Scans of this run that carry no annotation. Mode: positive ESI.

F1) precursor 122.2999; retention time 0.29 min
mass,RA
100.919,7
101.858,100
104.898,4
109.974,14

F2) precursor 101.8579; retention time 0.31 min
mass,RA
81.360,77
90.311,100
99.184,11

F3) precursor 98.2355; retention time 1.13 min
mass,RA
88.770,19
89.394,100

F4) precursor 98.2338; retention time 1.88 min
mass,RA
88.771,12
89.382,100

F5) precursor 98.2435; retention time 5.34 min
mass,RA
89.326,100

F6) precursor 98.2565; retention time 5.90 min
mass,RA
88.785,16
89.406,100

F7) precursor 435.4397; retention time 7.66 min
mass,RA
209.092,20
210.098,13
226.155,61
227.145,5
228.203,4
309.255,2
336.283,100
337.296,12
417.425,33

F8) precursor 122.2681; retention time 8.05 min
mass,RA
78.881,88
81.928,2
93.021,3
93.901,11
94.866,21
103.944,8
104.915,100
105.968,10

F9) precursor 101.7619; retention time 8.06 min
mass,RA
81.368,81
89.756,15
90.382,100
99.016,10

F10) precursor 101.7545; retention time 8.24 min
mass,RA
80.442,2
81.320,69
90.293,100
99.091,10

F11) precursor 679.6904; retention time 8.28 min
mass,RA
209.210,5
336.329,6
337.338,3
435.429,16
436.530,7
452.417,4
453.416,4
643.594,4
661.648,100
662.635,31

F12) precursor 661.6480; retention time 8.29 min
mass,RA
209.115,11
210.092,9
226.254,5
309.274,9
326.383,30
327.383,5
336.238,27
337.327,21
417.291,7
435.408,27
436.399,49
437.503,7
452.476,92
453.421,21
534.589,5
535.659,5
550.787,4
561.582,11
562.509,59
563.556,7
643.656,100
644.653,22

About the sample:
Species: Celastrus orbiculatus
Instrument: Thermo LTQ
Project: 20200424 Celastrace orbiculatus CBNU
